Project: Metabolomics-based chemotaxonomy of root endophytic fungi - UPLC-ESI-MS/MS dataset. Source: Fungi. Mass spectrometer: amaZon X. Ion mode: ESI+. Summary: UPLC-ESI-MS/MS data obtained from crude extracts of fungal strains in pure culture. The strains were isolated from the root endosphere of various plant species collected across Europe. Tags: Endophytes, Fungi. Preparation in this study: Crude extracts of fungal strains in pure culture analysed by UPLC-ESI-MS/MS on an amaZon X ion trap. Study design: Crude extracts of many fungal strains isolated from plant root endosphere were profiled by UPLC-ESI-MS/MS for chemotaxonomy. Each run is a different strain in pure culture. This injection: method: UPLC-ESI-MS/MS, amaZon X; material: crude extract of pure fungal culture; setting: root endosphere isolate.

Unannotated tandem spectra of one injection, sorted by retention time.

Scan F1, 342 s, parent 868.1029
Very strong (above 70% of base peak):
722.4076
Strong (30-70%):
723.3590
Medium (10-30%):
414.3309
Weak (below 10%):
415.3127	866.4799	576.3281	724.3630	721.5135	720.4482	850.4492	577.2959	396.3364	722.8055

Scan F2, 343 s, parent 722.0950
Very strong (above 70% of base peak):
576.3223
Strong (30-70%):
414.3093	577.3324
Medium (10-30%):
720.3666	415.2856
Weak (below 10%):
396.2849	574.3560	578.2417	575.3347	412.2849	413.2750	658.1271	704.4641	687.0964	705.4612	378.2854	702.2019

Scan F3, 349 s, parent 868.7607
Very strong (above 70% of base peak):
722.4373	850.4842
Strong (30-70%):
851.4610	723.4120
Medium (10-30%):
866.4891	414.3230	852.4616
Weak (below 10%):
724.3107	576.3370	398.3064	720.4017	415.3142	396.3186	724.5081	378.2304	721.4753	721.2739	394.2693

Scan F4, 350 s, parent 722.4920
Very strong (above 70% of base peak):
576.3081	704.3898
Strong (30-70%):
414.3381	705.3545	577.3207
Medium (10-30%):
378.2858	720.4174	706.2570	415.3065
Weak (below 10%):
578.3475	396.2329	416.2916	398.3324	397.2043	381.3503	702.2424	379.2430	574.3333

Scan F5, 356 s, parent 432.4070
Very strong (above 70% of base peak):
414.2567	413.1359	251.0875
Strong (30-70%):
169.0750	236.1781	430.2578	126.1168	412.2841	416.0302	165.9593
Medium (10-30%):
413.9264	225.2475	371.9338	269.1752	155.0973	195.0633	415.2875	397.0804

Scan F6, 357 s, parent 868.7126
Very strong (above 70% of base peak):
722.4269	850.4749	866.4832
Strong (30-70%):
851.4632	723.4203	706.4288	380.3021
Medium (10-30%):
398.2860	414.3173	396.3391	724.4772	707.4413	721.3539	720.4206	852.4186
Weak (below 10%):
704.3943	705.3878	382.3400

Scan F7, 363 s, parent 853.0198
Very strong (above 70% of base peak):
706.4074
Strong (30-70%):
707.3906
Medium (10-30%):
398.3201
Weak (below 10%):
708.3889	399.3171	561.3490	560.2992

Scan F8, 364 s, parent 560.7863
Very strong (above 70% of base peak):
398.3055
Medium (10-30%):
399.3511	380.3022
Weak (below 10%):
366.3193	197.0532	386.6781	254.0846

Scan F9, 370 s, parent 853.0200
Very strong (above 70% of base peak):
706.4028
Strong (30-70%):
707.3774
Medium (10-30%):
398.3040	708.4260
Weak (below 10%):
399.3205	380.3322	560.3702

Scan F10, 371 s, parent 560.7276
Very strong (above 70% of base peak):
398.3374
Medium (10-30%):
399.3021	380.2944
Weak (below 10%):
400.3008	381.2859	366.2993	542.2085	543.3643

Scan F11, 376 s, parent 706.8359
Very strong (above 70% of base peak):
560.3243
Strong (30-70%):
398.3269	561.3777
Medium (10-30%):
399.3423
Weak (below 10%):
380.3280	562.2672	688.3822	381.2314	675.3045

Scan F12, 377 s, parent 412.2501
Very strong (above 70% of base peak):
410.2285	397.1967
Strong (30-70%):
396.2849	394.2747	143.0423	398.2335	207.0223
Medium (10-30%):
157.1349	181.1469	128.9543	173.1226	323.0862	169.0671	219.1083	239.0851	313.1780	340.1230	116.9292

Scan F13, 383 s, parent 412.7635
Very strong (above 70% of base peak):
396.2237	382.2837
Strong (30-70%):
394.2041	251.0688	209.0777
Medium (10-30%):
397.2459	395.1818	173.0407	143.1049	147.0950	169.1077	192.2405	323.0832	275.1583	369.1484	340.2360	154.9540	211.0696

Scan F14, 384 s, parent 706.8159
Very strong (above 70% of base peak):
560.3551
Strong (30-70%):
398.3240	561.3141
Medium (10-30%):
399.3005
Weak (below 10%):
562.2971	704.4009	380.2674	400.3024	558.3123	675.3861	688.2114	559.3350	690.1438

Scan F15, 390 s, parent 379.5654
Very strong (above 70% of base peak):
349.1933	361.1881
Strong (30-70%):
335.1023	279.1092	350.1404
Medium (10-30%):
360.1048	230.9906	312.9595
Weak (below 10%):
217.8966	333.1229	209.0368	362.1429	307.0533	363.2373	120.0528	280.2066	206.9281	346.1785

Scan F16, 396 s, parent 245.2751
Very strong (above 70% of base peak):
199.0858
Strong (30-70%):
227.1005	185.0839
Medium (10-30%):
157.0560	159.1096	217.0934	209.0916	171.1185	133.1125
Weak (below 10%):
131.1191	145.0959	203.0156	173.0523	117.1008	143.0850	163.0427	183.0938	201.1307

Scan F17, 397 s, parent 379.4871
Very strong (above 70% of base peak):
361.1746
Strong (30-70%):
362.1975	360.1096	363.1977
Medium (10-30%):
334.0197	316.0932	349.2421	350.2330	279.0772	252.0160	347.1475	368.0867	331.9942	359.1680
Weak (below 10%):
195.0797	264.0195	351.0895	345.1142

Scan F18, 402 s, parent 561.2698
Very strong (above 70% of base peak):
542.2522	398.3146	544.2671
Strong (30-70%):
543.1515	380.2905	526.2263	279.2650	541.2599	399.3398	436.0915
Medium (10-30%):
281.0580	245.1253	433.1230	488.2342	381.1814	515.1661	390.1955	524.2291

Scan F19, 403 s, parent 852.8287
Very strong (above 70% of base peak):
706.4185
Strong (30-70%):
707.4237
Medium (10-30%):
398.3355	708.4423
Weak (below 10%):
399.3793	560.3557	850.3753	380.3758

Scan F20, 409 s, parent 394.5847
Very strong (above 70% of base peak):
267.1201	173.0784
Strong (30-70%):
379.2744	363.1836	225.0558
Medium (10-30%):
315.0998	193.1532	375.2015	209.0082	145.1321	331.9721	325.9595	365.2481	174.1117	355.0893	253.2113	378.3718	233.0751

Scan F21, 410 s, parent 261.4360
Very strong (above 70% of base peak):
243.0528
Strong (30-70%):
215.1029
Medium (10-30%):
197.1108	201.0984	225.0994	187.1008	145.0969	244.0437	183.0857
Weak (below 10%):
233.1119	173.1177	131.1020	199.1326	217.1411	147.0958	161.0511	216.0708	159.0812

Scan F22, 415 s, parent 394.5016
Very strong (above 70% of base peak):
231.1348
Strong (30-70%):
175.1049
Medium (10-30%):
232.1430	249.0900	203.1413
Weak (below 10%):
375.2006	176.0803	149.1580	376.1435	377.1931	204.1461	250.1598	189.0695	133.0615	363.2196	173.0823	255.0070

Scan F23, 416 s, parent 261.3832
Very strong (above 70% of base peak):
243.0927
Strong (30-70%):
215.1002
Medium (10-30%):
201.0858	197.1115	187.0378	145.0686	225.0554	183.0696
Weak (below 10%):
133.0547	131.1004	173.1290	199.1087	175.0456	233.0801	159.0954	149.0090	219.1845	185.1213

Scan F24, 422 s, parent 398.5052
Very strong (above 70% of base peak):
157.0943	253.1976
Strong (30-70%):
382.2348	327.2119	383.2315	183.1017	126.0774	159.0195	380.2605	396.2528
Medium (10-30%):
141.0912	197.0168	384.2953	171.0851	142.9764	368.3236	251.1469	147.0467

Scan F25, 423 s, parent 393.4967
Very strong (above 70% of base peak):
231.1387
Strong (30-70%):
175.1044
Medium (10-30%):
375.1503	203.1164	249.1362	232.0824
Weak (below 10%):
176.1337	149.0567	173.0752	135.0910	185.0766	161.0855	189.1472	250.0602	376.2231	204.1449

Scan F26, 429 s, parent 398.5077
Very strong (above 70% of base peak):
396.2947	327.2608	382.2762
Strong (30-70%):
253.0919	157.0966	383.2776	159.1160	126.1061	380.2244	381.1115
Medium (10-30%):
339.1256	211.0569	171.0152	147.0411	121.0787	145.1760	379.1651	128.1132

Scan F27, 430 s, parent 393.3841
Very strong (above 70% of base peak):
231.1311
Strong (30-70%):
175.1086	375.1657	203.1207
Medium (10-30%):
249.1491	232.1352
Weak (below 10%):
376.1145	149.1390	272.0123	357.1352	173.1250	273.0573	189.0821	333.1242	161.0492	271.0279	204.1426	250.1131

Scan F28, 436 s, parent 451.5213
Very strong (above 70% of base peak):
433.1626	391.1633
Strong (30-70%):
435.2104	415.1586	434.1761
Medium (10-30%):
390.1277	361.1978	432.2588	392.1939	405.2386	416.1230	331.1544	417.2295	273.0916	279.0790	359.1830	389.1087
Weak (below 10%):
360.0919

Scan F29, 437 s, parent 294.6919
Very strong (above 70% of base peak):
183.0432
Strong (30-70%):
261.1002	193.0356	137.0872	155.0550
Medium (10-30%):
209.0592	125.0040	109.0904	205.0306	275.0941	277.1338	107.0831	163.0394	169.0495	177.1107	207.0846	151.0166	159.1128

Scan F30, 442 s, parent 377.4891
Very strong (above 70% of base peak):
359.1485	313.0033
Strong (30-70%):
314.9608	358.2314	333.0906	333.2741
Medium (10-30%):
360.1378	340.1992	317.0105	329.1613	314.0428	208.9580	278.0932	356.0554	315.2709
Weak (below 10%):
113.9905	249.1154	279.1268

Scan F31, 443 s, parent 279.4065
Very strong (above 70% of base peak):
259.0529	234.9298
Strong (30-70%):
261.0227	175.1902	217.0529	172.8036	144.9864	267.1430	276.7406	261.2025	149.0461	262.3194	233.0637
Medium (10-30%):
183.1786	185.1781	203.2075	231.2113	241.0236

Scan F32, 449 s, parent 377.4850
Very strong (above 70% of base peak):
359.1436
Strong (30-70%):
358.2434	313.0614
Medium (10-30%):
333.2076	360.1653	315.2062	340.1962	307.1960	347.1577	221.1195	349.2307	331.1487
Weak (below 10%):
357.2227	265.0798	306.0959	233.1136	274.9896	350.1781

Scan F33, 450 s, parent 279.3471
Very strong (above 70% of base peak):
149.1115	261.1896	260.0664
Strong (30-70%):
121.0751	125.0036	161.0552	260.9572	178.0844	207.0707	217.1552	155.0395
Medium (10-30%):
259.0110	231.1598	147.1405	241.1728	233.2788	221.0459	145.0545

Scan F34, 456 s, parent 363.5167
Very strong (above 70% of base peak):
345.0669
Strong (30-70%):
273.0538	261.0914	326.0222	316.0745	333.1773	306.0998	291.1309	327.1808	301.1031	346.3944	115.0844	345.2894	150.9279	305.1183	361.2285	190.0526	225.0529

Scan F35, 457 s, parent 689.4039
Very strong (above 70% of base peak):
536.1791
Strong (30-70%):
318.1233
Medium (10-30%):
537.1337
Weak (below 10%):
319.1063	389.1686	670.2660	671.1793	487.2074	673.3485	672.3361	221.0630	512.1888	513.2201	272.0963	661.2953	669.2715

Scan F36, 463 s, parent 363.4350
Very strong (above 70% of base peak):
344.2831
Strong (30-70%):
345.1917	344.9932	194.9038	346.1712	129.1061	291.0530	210.0531	317.0428
Medium (10-30%):
175.0217	326.9979	245.9909	295.1254	301.9350	343.4053	318.9288	246.9711	216.9427

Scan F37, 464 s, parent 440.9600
Very strong (above 70% of base peak):
421.2450
Strong (30-70%):
423.2349	422.2469
Medium (10-30%):
267.1337	403.1231	405.1847	285.1508	265.1338	424.1946	284.1497	171.0686	283.1489	223.1269	404.2298	247.1257	305.1458	281.1769	263.1363

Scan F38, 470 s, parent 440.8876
Very strong (above 70% of base peak):
421.2635	423.2214
Strong (30-70%):
405.2346	422.1740
Medium (10-30%):
285.1208	403.2666	281.1060	406.2875	267.1675	387.1988	263.1578	424.2616	283.1128	265.1445	363.2073	284.1427	335.2025
Weak (below 10%):
404.2085

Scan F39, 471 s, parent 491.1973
Very strong (above 70% of base peak):
473.2358	471.2274	472.2936
Strong (30-70%):
453.2450	474.2269	455.2170	454.1595
Medium (10-30%):
457.2043	299.1059	435.2290	347.1355	327.1605	329.1776	345.2252	475.0572	456.2425	437.1568	319.1958

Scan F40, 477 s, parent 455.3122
Very strong (above 70% of base peak):
437.2047
Strong (30-70%):
283.0972
Medium (10-30%):
438.2056	419.2361
Weak (below 10%):
420.2840	401.2049	281.1428	439.2123	257.0956	435.2817	265.1360	282.1213	436.2245	284.0988	239.1489	365.1590	255.1385	394.1682

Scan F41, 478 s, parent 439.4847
Very strong (above 70% of base peak):
421.2314
Strong (30-70%):
420.2270
Medium (10-30%):
403.2011	422.2576	267.1190	285.1524	402.1989	284.1576	283.2047	265.1323	410.1670	380.1922
Weak (below 10%):
423.1919	223.1141	393.2271	249.0903	351.2446	225.0699

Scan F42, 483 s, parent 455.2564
Very strong (above 70% of base peak):
437.2142
Strong (30-70%):
435.2268	419.2579	438.2196	436.2697
Medium (10-30%):
281.1166	417.2497	283.1244	300.1066	401.1761	420.2808	407.2848	395.2701	297.1468	279.1299	389.1568	394.1792
Weak (below 10%):
408.2016

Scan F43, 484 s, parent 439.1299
Very strong (above 70% of base peak):
419.1900
Strong (30-70%):
283.1294	285.1372	421.2157	420.1953
Medium (10-30%):
265.1302	267.1425	284.1371	401.2300	263.0903	422.2567	403.2338	281.1400	402.2017
Weak (below 10%):
266.1297	404.2469	286.1532	282.0966

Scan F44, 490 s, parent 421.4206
Very strong (above 70% of base peak):
403.2269
Strong (30-70%):
265.0995
Medium (10-30%):
249.1631	404.2012	223.1067	267.1180	247.0338	405.2252	385.2333	337.1429	402.2353
Weak (below 10%):
355.2017	266.1398	291.0294	338.2349	224.1286	251.0228	386.2267

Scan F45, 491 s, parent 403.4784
Very strong (above 70% of base peak):
385.2039
Strong (30-70%):
247.1208
Medium (10-30%):
386.2255	249.1009	265.1259	248.1446
Weak (below 10%):
289.1039	384.1906	233.1010	291.1018	264.1129	367.2127	263.1633	330.1748	168.9725	368.1980	355.8655	246.1337

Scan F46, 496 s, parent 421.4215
Very strong (above 70% of base peak):
267.1244
Medium (10-30%):
403.2307	268.1497	265.1342	266.1081
Weak (below 10%):
223.1312	293.1331	249.1104	251.0766	385.1856	404.1653	375.1667	405.2522	347.2709	402.1628	345.2034	221.1000	291.0931

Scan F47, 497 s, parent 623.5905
Very strong (above 70% of base peak):
202.9701
Strong (30-70%):
443.2132
Medium (10-30%):
444.2007	605.1654	518.3348	503.1933	565.0490	273.0715
Weak (below 10%):
204.0747	571.0366	541.1065	289.1184	504.2201	335.1782	503.4672	399.2624	606.1083	435.2542

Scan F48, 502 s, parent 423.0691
Very strong (above 70% of base peak):
403.2499	404.2505
Strong (30-70%):
405.1586	351.1255	369.0657	267.1430	406.1727	277.1451	295.0299	266.1453	283.0793	313.1468
Medium (10-30%):
307.0187	268.0774	387.2627	265.0900	338.1155	269.1696

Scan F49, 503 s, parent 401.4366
Very strong (above 70% of base peak):
201.0574
Strong (30-70%):
329.0684
Medium (10-30%):
311.0504	202.0805	383.1623
Weak (below 10%):
183.0522	129.0058	330.0817	384.1328	312.0090	255.1298	111.0994	147.0868

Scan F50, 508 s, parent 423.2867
Very strong (above 70% of base peak):
405.2226	403.1862
Strong (30-70%):
404.2519	269.1071	267.0958	406.1828
Medium (10-30%):
265.1450	279.1721	247.0941	344.1680	266.0922	387.1834	249.0704	281.0792	347.2344	353.2390	375.1960	351.1038

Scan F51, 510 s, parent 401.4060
Very strong (above 70% of base peak):
201.0888
Strong (30-70%):
383.1462	329.0707	246.0750	263.0776
Medium (10-30%):
247.0736	311.0497	384.2547	129.0577	182.9831	382.2635
Weak (below 10%):
245.0511	291.1262	328.1794	385.2005	273.1318	231.1102	341.1086

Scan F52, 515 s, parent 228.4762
Very strong (above 70% of base peak):
191.1465	149.1136	207.8982	181.0444
Strong (30-70%):
209.1777
Medium (10-30%):
144.9916
Weak (below 10%):
177.0899	140.8867

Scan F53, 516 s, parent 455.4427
Very strong (above 70% of base peak):
437.2198
Strong (30-70%):
419.2320
Medium (10-30%):
438.2346	265.1375	436.2340	283.1592	401.2064	301.1360	418.2304	439.2108	420.2285	435.1593	279.0853	281.0873
Weak (below 10%):
263.1028	395.2517	245.1226	409.1972

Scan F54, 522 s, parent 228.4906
Very strong (above 70% of base peak):
171.0749	133.0844	210.1799
Strong (30-70%):
191.1357	209.0812	145.1781	156.0845	135.0527	197.9278
Medium (10-30%):
109.1463	215.0844

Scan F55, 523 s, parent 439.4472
Very strong (above 70% of base peak):
285.1613
Strong (30-70%):
421.2347
Medium (10-30%):
286.1873	380.3151	267.1609	422.2078	284.1241	283.1951
Weak (below 10%):
420.2284	403.2427	265.0739	393.2434	381.2196	404.2314	304.0642	282.1250	423.1174	268.0268

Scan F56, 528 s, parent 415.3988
Very strong (above 70% of base peak):
119.0815
Medium (10-30%):
295.0677	133.0465	397.1197	120.0759	277.0625
Weak (below 10%):
126.9995	151.0648	247.0221	279.0308	259.0284	296.0177	117.0511	171.0735	294.6868	398.2490	115.0394

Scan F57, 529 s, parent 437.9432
Very strong (above 70% of base peak):
303.0750
Strong (30-70%):
283.1642	421.2271	419.1714
Medium (10-30%):
265.1467	403.3151	267.1163	285.0623	418.1699	281.1167	284.1216	269.1317	420.2220	280.1135
Weak (below 10%):
266.0741	282.1418	258.9958	255.1785

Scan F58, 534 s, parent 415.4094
Very strong (above 70% of base peak):
119.0863
Medium (10-30%):
295.0458	397.1409	133.0620	277.1036	279.0412
Weak (below 10%):
126.9985	396.2313	247.0233	259.0747	398.2018	120.1381	134.0087	145.0148	117.0282	296.1564	151.1969	358.1780

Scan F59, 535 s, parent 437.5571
Very strong (above 70% of base peak):
283.1062
Strong (30-70%):
419.2098	284.1219
Medium (10-30%):
303.0573	281.1273	161.0837	265.0985	421.2701	285.1516	255.1048	420.1952	401.1984	403.2325
Weak (below 10%):
267.0757	391.2091	418.1428	237.1574	282.0809

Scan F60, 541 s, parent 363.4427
Very strong (above 70% of base peak):
345.1809	344.2224	346.1096
Strong (30-70%):
271.1049	302.9280	331.1714	333.1310	251.1790	283.2737	343.1487
Medium (10-30%):
319.1390	290.1567	300.3347	235.1102	317.1116	306.0217	239.0534	236.0386
